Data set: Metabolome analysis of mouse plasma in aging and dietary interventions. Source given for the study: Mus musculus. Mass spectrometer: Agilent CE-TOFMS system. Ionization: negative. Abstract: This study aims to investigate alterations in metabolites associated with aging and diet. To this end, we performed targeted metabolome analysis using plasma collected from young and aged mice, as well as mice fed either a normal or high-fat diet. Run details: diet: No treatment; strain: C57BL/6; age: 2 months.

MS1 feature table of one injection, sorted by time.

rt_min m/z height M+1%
14.16 137.037 1.7e3 -
14.17 89.024 3.4e3 -
14.17 120.842 2.7e3 -
14.17 118.324 1.9e3 -
14.17 92.587 1.7e3 -
14.17 92.626 1.7e3 -
14.17 123.989 1.6e3 -
14.20 92.313 3.2e3 -
14.20 60.831 2.8e3 -
14.20 62.066 1.4e3 -
14.20 121.790 1.3e3 -
14.23 194.988 2.9e3 -
14.23 120.983 2.5e3 -
14.24 60.427 4.6e3 -
14.24 58.860 4.0e3 -
14.24 121.239 2.2e3 -
14.24 92.503 2.0e3 -
14.25 60.292 5.4e3 -
14.26 58.784 4.1e3 -
14.27 294.981 2.3e3 -
14.27 61.303 2.1e3 -
14.28 120.172 6.9e3 -
14.28 58.936 4.6e3 -
14.28 120.714 3.0e3 -
14.28 120.816 2.8e3 -
14.28 94.992 2.0e3 -
14.30 194.993 3.0e3 -
14.30 121.354 2.0e3 -
14.30 682.027 1.4e3 -
14.31 60.563 3.6e3 -
14.31 115.038 2.4e3 -
14.32 120.369 4.5e3 -
14.32 61.093 3.2e3 -
14.32 123.992 1.8e3 -
14.33 94.015 4.3e3 -
14.33 58.722 4.2e3 -
14.34 60.184 6.8e3 -
14.34 344.982 1.4e3 -
14.35 152.063 1.7e3 -
14.36 118.927 1.8e3 -
14.36 61.695 1.6e3 -
14.37 58.735 4.3e3 -
14.38 58.829 4.0e3 -
14.38 92.335 3.0e3 -
14.38 124.035 2.0e3 -
14.38 118.564 1.7e3 -
14.38 61.888 1.4e3 -
14.40 120.637 3.3e3 -
14.40 60.681 3.2e3 -
14.40 294.981 2.2e3 -
14.40 118.590 1.8e3 -
14.41 92.660 1.4e3 -
14.42 118.090 1.8e3 -
14.44 121.777 1.5e3 -
14.44 122.124 1.3e3 -
14.45 92.614 1.6e3 -
14.46 92.224 4.2e3 -
14.46 194.988 3.0e3 -
14.47 118.754 1.7e3 -
14.47 61.856 1.3e3 -
14.48 124.035 1.8e3 -
14.48 118.894 1.5e3 -
14.50 58.900 4.0e3 -
14.50 121.142 2.7e3 -
14.50 60.931 2.5e3 -
14.50 61.586 1.7e3 -
14.50 121.656 1.5e3 -
14.50 344.976 1.4e3 -
14.51 96.973 1.8e3 -
14.52 294.987 1.9e3 -
14.52 123.993 1.6e3 -
14.52 61.768 1.5e3 -
14.53 134.047 2.4e3 -
14.53 118.450 2.0e3 -
14.54 194.993 2.8e3 -
14.56 61.390 2.0e3 -
14.59 60.184 6.6e3 -
14.59 121.278 2.0e3 -
14.59 61.472 1.7e3 -
14.60 60.572 3.6e3 -
14.60 118.964 1.7e3 -
14.60 121.636 1.6e3 -
14.61 118.469 2.0e3 -
14.61 94.991 2.0e3 -
14.61 123.993 1.6e3 -
14.63 194.988 2.9e3 -
14.64 120.657 3.2e3 -
14.64 121.598 1.6e3 -
14.64 61.645 1.5e3 -
14.65 123.989 1.6e3 -
14.65 62.085 1.4e3 -
14.66 94.017 4.8e3 -
14.66 58.882 4.0e3 -
14.66 62.107 1.3e3 -
14.67 60.166 6.7e3 -
14.67 60.663 3.3e3 -
14.67 120.740 3.0e3 -
14.67 118.166 1.9e3 -
14.67 152.059 1.7e3 -
14.67 65.998 1.4e3 -
14.69 118.957 1.7e3 -
14.69 682.025 1.3e3 -
14.70 58.771 4.3e3 -
14.71 118.476 1.9e3 -
14.71 61.919 1.4e3 -
14.72 58.941 4.5e3 -
14.72 92.224 4.3e3 -
14.72 58.918 4.0e3 -
14.72 60.717 3.3e3 -
14.72 120.766 2.9e3 -
14.72 121.348 2.0e3 -
14.74 120.523 3.9e3 -
14.75 61.828 1.4e3 -
14.77 61.787 1.4e3 -
14.79 61.089 3.2e3 -
14.79 92.458 2.3e3 -
14.79 121.726 1.4e3 -
14.80 103.040 2.6e3 -
14.80 123.993 1.7e3 -
14.81 77.023 1.4e3 -
14.82 58.597 3.7e3 -
14.83 121.406 1.8e3 -
14.84 120.650 3.4e3 -
14.84 194.988 3.0e3 -
14.84 120.983 2.3e3 -
14.84 294.981 2.3e3 -
14.84 91.037 1.8e3 -
14.84 121.527 1.7e3 -
14.84 682.023 1.5e3 -
14.85 120.357 4.7e3 -
14.85 61.604 1.7e3 -
14.85 123.989 1.6e3 -
14.89 60.184 6.5e3 -
14.90 120.586 3.4e3 -
14.91 60.636 3.5e3 -
14.92 194.993 2.9e3 -
14.93 58.651 4.0e3 -
14.93 120.804 2.7e3 -
14.94 682.030 1.4e3 -
14.96 92.189 4.9e3 -
14.96 58.682 3.8e3 -
14.96 92.424 2.5e3 -
14.96 123.989 1.7e3 -
14.97 116.037 1.9e3 -
14.97 118.071 1.8e3 -
14.97 61.736 1.4e3 -
14.99 120.490 4.0e3 -
14.99 120.791 2.7e3 -
14.99 118.577 1.9e3 -
15.02 129.053 5.1e3 -
15.02 60.962 2.3e3 -
15.02 118.932 1.8e3 -
15.02 61.536 1.8e3 -
15.03 92.313 3.3e3 -
15.03 207.085 3.0e3 24
15.03 61.362 2.0e3 -
15.03 61.495 1.7e3 -
15.03 118.970 1.7e3 -
15.04 120.536 3.7e3 -
15.04 294.987 2.4e3 -
15.05 128.035 4.4e3 -
15.05 124.035 1.9e3 -
15.06 92.341 3.2e3 -
15.06 60.912 2.6e3 -
15.07 118.501 1.8e3 -
15.09 119.961 6.5e3 -
15.09 60.572 3.9e3 -
15.09 60.844 2.8e3 -
15.09 344.982 1.5e3 -
15.10 194.993 2.8e3 -
15.10 131.036 1.9e3 -
15.11 77.022 1.4e3 -
15.12 212.001 3.9e3 -
15.12 92.481 2.1e3 -
15.12 118.526 1.8e3 -
15.12 72.993 1.4e3 -
15.13 92.161 5.8e3 -
15.13 118.716 1.6e3 -
15.14 92.195 4.6e3 -
15.14 61.089 3.0e3 -
15.14 61.112 2.5e3 -
15.15 92.223 4.3e3 -
15.15 61.563 1.6e3 -
15.16 124.035 1.8e3 -
15.18 60.184 6.9e3 -
15.18 61.842 1.3e3 -
15.19 144.995 2.5e3 -
15.20 194.988 2.9e3 -
15.20 118.254 2.0e3 -
15.20 118.596 1.8e3 -
15.21 60.590 3.5e3 -
15.21 92.313 3.4e3 -
15.21 61.486 1.9e3 -
15.21 61.920 1.3e3 -
15.24 118.546 1.9e3 -
15.25 94.992 2.1e3 -
15.25 118.298 2.0e3 -
15.25 61.764 1.4e3 -
15.28 118.932 1.6e3 -
15.28 150.047 1.6e3 -
